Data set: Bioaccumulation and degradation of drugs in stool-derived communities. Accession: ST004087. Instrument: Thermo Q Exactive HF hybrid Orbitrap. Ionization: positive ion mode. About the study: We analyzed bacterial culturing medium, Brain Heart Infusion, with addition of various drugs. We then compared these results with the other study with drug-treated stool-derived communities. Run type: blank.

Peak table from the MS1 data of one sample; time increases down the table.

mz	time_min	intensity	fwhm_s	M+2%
326.254	2.05	4.2e4	5	-
221.139	2.05	3.8e4	6	-
77.039	2.06	1.4e5	5	-
132.074	2.06	6.2e4	31	-
196.185	2.06	5.8e4	14	-
322.883	2.06	4.6e4	2	-
294.173	2.06	4.2e4	4	-
134.045	2.06	3.7e4	5	-
122.081	2.06	2.6e4	3	-
198.177	2.07	1.5e5	2	-
157.134	2.07	4.3e4	2	-
163.095	2.07	4.1e4	4	-
170.027	2.07	3.3e4	2	-
101.071	2.07	8.7e5	7	-
103.062	2.07	8.8e4	3	-
152.047	2.07	7.2e4	13	-
397.793	2.07	6.0e4	12	-
240.207	2.07	4.1e4	4	-
183.113	2.07	3.9e4	3	-
158.985	2.07	3.8e4	8	-
293.196	2.07	3.7e4	3	-
214.074	2.08	1.0e5	9	-
317.890	2.08	6.3e4	9	-
117.139	2.08	5.6e4	15	-
190.123	2.08	4.6e4	7	-
237.009	2.08	4.2e4	5	-
361.908	2.08	4.2e4	10	-
199.169	2.08	3.9e4	4	-
104.053	2.08	2.9e4	4	-
345.848	2.09	9.5e4	21	-
195.994	2.09	8.3e4	34	-
170.129	2.09	5.7e4	5	-
354.932	2.09	5.5e4	12	-
138.055	2.09	5.4e4	8	-
90.977	2.09	5.3e4	5	-
206.067	2.09	5.1e4	22	-
80.021	2.09	4.7e4	17	-
328.012	2.09	4.0e4	2	-
137.107	2.09	3.8e4	6	-
722.510	2.10	7.2e4	9	-
200.192	2.10	6.8e4	13	-
179.035	2.10	6.3e4	8	-
340.238	2.10	6.0e4	25	-
174.113	2.10	4.6e4	2	-
119.085	2.10	4.2e4	10	-
319.888	2.11	6.5e4	17	-
145.170	2.11	5.6e4	6	-
100.040	2.11	5.2e4	21	-
214.970	2.11	4.4e4	2	-
168.920	2.11	4.3e4	14	-
213.215	2.11	3.9e4	2	-
353.881	2.11	3.2e4	3	-
196.081	2.12	6.6e4	2	-
354.769	2.12	4.3e4	3	-
318.792	2.12	2.8e4	4	-
235.119	2.12	5.4e5	3	-
386.874	2.12	5.6e4	13	-
142.991	2.12	5.5e4	7	-
153.091	2.12	4.8e4	12	-
228.069	2.12	4.8e4	24	-
332.893	2.12	4.6e4	4	-
198.134	2.12	4.4e4	7	-
170.985	2.12	3.9e4	3	-
93.074	2.13	5.7e4	9	-
168.123	2.13	5.4e4	4	-
105.034	2.13	5.1e4	4	-
126.091	2.13	3.9e4	5	-
261.918	2.13	3.4e4	4	-
176.139	2.14	7.8e4	5	-
337.143	2.14	6.4e4	8	-
310.222	2.14	5.2e4	9	-
95.086	2.14	5.1e4	14	-
239.149	2.14	5.0e4	5	-
183.982	2.14	4.8e4	7	-
251.128	2.14	4.3e4	17	-
155.107	2.14	4.2e4	12	-
465.791	2.14	4.1e4	7	-
385.245	2.14	4.0e4	8	-
194.118	2.14	4.0e4	2	-
167.107	2.14	3.7e4	3	-
663.453	2.14	3.6e4	5	-
142.996	2.14	3.5e4	4	-
120.081	2.14	8.1e5	109	-
60.058	2.14	7.0e5	7	-
254.223	2.14	3.6e5	9	-
623.619	2.14	6.1e4	3	-
108.074	2.14	5.8e4	27	-
202.144	2.14	5.4e4	4	-
151.087	2.14	5.4e4	11	-
252.207	2.14	4.6e4	6	-
245.129	2.14	4.5e4	8	-
133.061	2.14	3.8e4	4	-
244.191	2.14	3.7e4	2	-
184.133	2.14	3.7e4	6	-
141.087	2.14	3.6e4	2	-
73.065	2.14	3.5e4	5	-
177.149	2.14	3.2e4	2	-
300.202	2.14	2.7e4	3	-
272.143	2.15	1.1e5	3	-
214.070	2.15	7.9e4	5	-
138.066	2.15	6.5e4	19	-
250.973	2.15	5.2e4	3	-
212.118	2.15	5.1e4	2	-
158.972	2.15	4.5e4	5	-
196.153	2.15	4.2e4	9	-
77.040	2.16	1.4e5	7	-
137.071	2.16	8.3e4	5	-
117.114	2.16	8.0e4	7	-
159.121	2.16	6.6e4	28	-
196.222	2.16	6.1e4	6	-
197.167	2.16	5.5e4	4	-
111.044	2.16	4.1e4	8	-
270.193	2.16	3.6e4	2	-
214.150	2.16	1.0e5	7	-
145.122	2.16	4.9e4	10	-
354.769	2.16	4.3e4	2	-
236.073	2.16	3.6e4	3	-
157.097	2.16	3.5e4	3	-
322.883	2.17	5.1e4	5	-
183.113	2.17	3.7e4	2	-
76.076	2.18	8.3e4	3	-
75.056	2.18	6.2e4	22	-
370.858	2.18	5.1e4	7	-
178.036	2.18	4.7e4	18	-
164.071	2.18	2.7e4	4	-
198.177	2.18	1.7e5	12	-
219.157	2.18	5.3e4	13	-
134.060	2.18	4.4e4	7	-
380.887	2.18	4.4e4	2	-
163.096	2.18	3.6e4	4	-
125.084	2.18	3.1e4	2	-
100.076	2.19	8.3e5	6	-
150.027	2.19	5.8e4	10	-
152.056	2.19	5.6e4	4	-
61.041	2.19	4.1e4	4	-
180.175	2.19	4.0e4	5	-
221.154	2.19	4.0e4	10	-
213.983	2.20	3.5e5	11	-
193.959	2.20	6.8e4	17	-
199.917	2.20	6.5e4	10	-
171.959	2.20	6.1e4	5	-
335.819	2.20	5.6e4	6	-
146.118	2.20	3.8e4	4	-
310.855	2.21	1.6e5	3	-
215.980	2.21	1.1e5	10	-
170.961	2.21	8.3e4	10	-
536.165	2.21	5.2e4	50	-
149.940	2.21	5.0e4	5	-
117.147	2.21	4.7e4	7	-
245.129	2.21	4.6e4	6	-
183.149	2.21	4.6e4	7	-
234.213	2.21	4.5e4	2	-
312.854	2.21	4.4e4	7	-
163.124	2.21	4.1e4	3	-
183.102	2.21	3.7e4	5	-
413.762	2.21	3.6e4	4	-
148.112	2.21	3.6e4	3	-
190.123	2.21	3.5e4	9	-
681.483	2.21	2.5e4	3	-
129.041	2.21	1.8e5	2	-
214.145	2.21	1.2e5	14	-
139.050	2.21	1.2e5	5	-
360.829	2.21	1.0e5	4	-
298.829	2.21	8.1e4	5	-
362.827	2.21	6.3e4	5	-
214.970	2.21	6.1e4	20	-
230.915	2.21	5.9e4	3	-
179.143	2.21	4.4e4	4	-
96.922	2.21	4.3e4	4	-
227.139	2.21	4.1e4	3	-
199.169	2.21	3.8e4	3	-
119.086	2.21	3.0e4	3	-
196.159	2.22	1.3e5	31	-
229.907	2.22	8.8e4	5	-
310.806	2.22	8.6e4	3	-
116.082	2.22	7.8e4	13	-
270.933	2.22	7.6e4	8	-
196.219	2.22	7.2e4	17	-
365.807	2.22	7.2e4	2	-
240.123	2.22	6.3e4	4	-
251.889	2.22	6.2e4	9	-
80.948	2.22	5.8e4	5	-
146.060	2.22	5.7e4	13	-
367.804	2.22	5.7e4	2	-
165.137	2.22	5.5e4	15	-
85.040	2.22	4.9e4	4	-
160.023	2.22	4.2e4	7	-
566.570	2.22	4.2e4	8	-
181.134	2.22	4.1e4	13	-
538.539	2.22	4.1e4	3	-
177.149	2.22	4.0e4	14	-
112.040	2.22	3.7e4	13	-
212.165	2.22	3.5e4	3	-
204.123	2.22	3.2e4	5	-
217.098	2.22	3.1e4	3	-
274.108	2.22	2.9e4	2	-
60.056	2.23	2.6e5	11	-
351.833	2.23	1.5e5	3	-
312.803	2.23	1.0e5	3	-
194.081	2.23	7.5e4	7	-
438.676	2.23	5.6e4	2	-
440.673	2.23	4.9e4	2	-
360.783	2.23	4.9e4	3	-
157.134	2.23	4.8e4	9	-
314.800	2.23	4.8e4	2	-
377.783	2.23	4.1e4	2	-
79.990	2.23	3.8e4	6	-
134.045	2.23	3.4e4	6	-
328.012	2.23	3.0e4	2	-
180.102	2.23	5.6e5	2	-
184.933	2.23	2.8e5	4	-
353.830	2.23	2.1e5	3	-
214.080	2.23	1.8e5	10	-
77.039	2.23	1.5e5	3	-
355.827	2.23	1.1e5	2	-
358.785	2.23	8.7e4	4	-
191.886	2.23	8.3e4	4	-
324.780	2.23	6.2e4	2	-
171.138	2.23	6.0e4	9	-
450.653	2.23	6.0e4	2	-
196.910	2.23	5.7e4	2	-
304.249	2.23	5.2e4	6	-
149.117	2.23	5.0e4	7	-
166.107	2.23	4.7e4	2	-
235.169	2.23	4.6e4	6	-
363.809	2.23	4.4e4	2	-
249.009	2.23	4.3e4	3	-
152.081	2.23	4.1e4	9	-
123.100	2.23	3.5e4	3	-
220.977	2.23	3.4e4	3	-
186.930	2.24	1.9e5	3	-
196.119	2.24	7.3e4	11	-
263.025	2.24	7.3e4	4	-
142.098	2.24	6.8e4	20	-
176.953	2.24	5.4e4	6	-
432.238	2.24	3.8e4	5	-
326.777	2.24	3.4e4	2	-
140.997	2.24	3.1e4	3	-
245.186	2.24	3.0e4	5	-
214.102	2.25	2.2e5	3	-
150.113	2.25	1.7e5	8	-
189.888	2.25	1.1e5	4	-
300.827	2.25	7.0e4	4	-
197.167	2.25	6.1e4	5	-
213.215	2.25	5.3e4	8	-
237.009	2.25	4.5e4	5	-
152.128	2.25	4.2e4	4	-
310.222	2.25	3.8e4	5	-
228.134	2.25	3.6e4	4	-
341.853	2.25	3.5e4	3	-
256.176	2.25	2.8e4	4	-
199.105	2.25	5.8e5	2	-
308.858	2.25	2.5e5	7	-
196.180	2.25	1.3e5	35	-
139.073	2.25	1.1e5	2	-
133.927	2.25	6.0e4	13	-
198.133	2.25	4.2e4	8	-
249.206	2.25	3.8e4	5	-
145.986	2.25	3.4e4	2	-
294.207	2.25	3.3e4	3	-
198.237	2.25	3.2e4	13	-
137.000	2.25	3.2e4	3	-
318.887	2.26	3.4e5	3	-
277.860	2.26	8.3e4	3	-
190.967	2.26	7.1e4	19	-
199.917	2.26	5.9e4	3	-
335.819	2.26	5.7e4	6	-
171.076	2.26	5.0e4	10	-
322.883	2.26	5.0e4	10	-
193.959	2.26	4.7e4	2	-
295.871	2.26	4.2e4	2	-
306.863	2.26	4.2e4	3	-
132.131	2.26	4.1e4	4	-
157.097	2.26	3.8e4	7	-
90.063	2.26	3.5e4	4	-
615.404	2.26	3.4e4	2	-
131.082	2.26	2.8e4	5	-
254.161	2.27	5.9e5	3	-
320.884	2.27	1.6e5	2	-
305.899	2.27	1.4e5	12	-
345.848	2.27	9.3e4	8	-
196.222	2.27	6.4e4	3	-
140.082	2.27	4.4e4	11	-
195.113	2.27	3.4e4	2	-
328.915	2.28	4.3e5	11	-
287.889	2.28	2.8e5	11	-
326.920	2.28	6.2e4	3	-
302.916	2.28	5.9e4	9	-
186.185	2.28	5.5e4	16	-
314.850	2.28	5.4e4	11	-
170.027	2.28	4.8e4	2	-
313.928	2.28	4.4e4	8	-
166.092	2.28	3.9e4	4	-
104.053	2.28	3.9e4	5	-
126.066	2.28	3.4e4	5	-
100.087	2.28	6.9e4	5	-
132.074	2.28	6.9e4	20	-
226.012	2.28	5.9e4	14	-
385.245	2.28	4.8e4	4	-
107.049	2.28	4.1e4	4	-
109.101	2.28	3.6e4	3	-
227.139	2.28	2.9e4	3	-
300.025	2.29	5.5e5	3	26
451.005	2.29	1.9e5	3	-
205.097	2.29	1.4e5	3	-
254.093	2.29	1.3e5	2	-
309.047	2.29	1.2e5	2	-
362.025	2.29	1.1e5	3	-
122.090	2.29	8.3e4	2	-
188.071	2.29	6.3e4	3	-
208.116	2.29	5.7e4	2	-
163.171	2.29	4.6e4	17	-
142.004	2.29	4.6e4	5	-
328.011	2.29	4.4e4	3	-
160.097	2.29	4.1e4	5	-
111.969	2.29	3.0e4	3	-
74.061	2.30	3.0e5	22	-
135.097	2.30	2.9e5	3	-
305.074	2.30	2.1e5	2	-
332.035	2.30	2.1e5	2	-
473.169	2.30	1.9e5	2	-
150.085	2.30	1.6e5	2	-
164.123	2.30	1.5e5	2	-
322.007	2.30	1.3e5	3	-
132.096	2.30	1.0e5	7	-
211.126	2.30	1.0e5	2	-
151.092	2.30	7.4e4	2	-
163.117	2.30	6.4e4	3	-
324.004	2.30	6.1e4	2	-
134.090	2.30	5.9e4	2	-
270.067	2.30	4.5e4	2	-
148.112	2.30	3.7e4	5	-
198.235	2.30	3.2e4	4	-
120.081	2.30	9.0e5	26	-
91.055	2.30	1.4e5	20	-
89.108	2.30	1.0e5	15	-
348.009	2.30	5.4e4	2	-
253.180	2.30	4.1e4	17	-
181.097	2.30	3.8e4	2	-
171.113	2.30	3.3e4	11	-
332.912	2.30	3.1e4	3	-
213.118	2.31	2.9e5	2	-
169.105	2.31	2.8e5	2	-
77.039	2.31	1.4e5	2	-
198.177	2.31	1.3e5	5	-
213.208	2.31	1.1e5	8	-
214.105	2.31	7.7e4	5	-
327.078	2.31	4.7e4	7	-
79.990	2.31	4.7e4	3	-
285.894	2.31	4.3e4	10	-
257.234	2.31	3.8e4	2	-
330.009	2.31	3.7e4	7	-
249.185	2.31	3.1e4	3	-
60.045	2.32	8.9e5	2	-
100.076	2.32	7.9e5	13	-
129.139	2.32	2.2e5	5	-
133.099	2.32	8.7e4	4	-
196.097	2.32	8.2e4	2	-
197.168	2.32	5.2e4	10	-
80.021	2.32	3.5e4	8	-
150.027	2.32	3.3e4	3	-
396.903	2.32	3.2e4	4	-
112.112	2.32	1.2e5	6	-
98.594	2.32	5.3e4	6	-
201.135	2.32	4.8e4	6	-
263.025	2.32	4.5e4	4	-
232.027	2.32	4.0e4	7	-
184.133	2.32	3.9e4	6	-
273.053	2.32	3.8e4	4	-
195.402	2.32	2.6e4	2	-
145.108	2.33	4.4e4	9	-
155.118	2.33	4.0e4	6	-
426.223	2.34	2.2e5	4	-
226.155	2.34	1.7e5	2	-
214.101	2.34	1.7e5	5	-
380.235	2.34	7.3e4	5	-
295.871	2.34	5.8e4	5	-
327.919	2.34	4.5e4	10	-
188.107	2.34	4.1e4	5	-
213.160	2.34	3.9e4	5	-
260.805	2.34	3.6e4	3	-
447.347	2.34	3.6e4	4	-
390.704	2.34	1.7e5	5	-
132.130	2.34	7.4e4	14	-
147.636	2.34	6.0e4	3	-
153.066	2.34	5.5e4	24	-
145.105	2.34	2.8e4	5	-
227.086	2.35	7.4e5	2	-
205.104	2.35	2.4e5	2	-
128.057	2.35	1.9e5	2	-
243.060	2.35	1.3e5	2	-
214.074	2.35	9.6e4	8	-
145.072	2.35	7.5e4	2	-
196.156	2.35	6.1e4	23	-
148.097	2.35	5.5e4	27	-
133.927	2.35	4.6e4	8	-
82.066	2.35	4.4e4	7	-
196.185	2.35	4.4e4	6	-
173.960	2.35	4.2e4	6	-
149.941	2.35	3.7e4	3	-
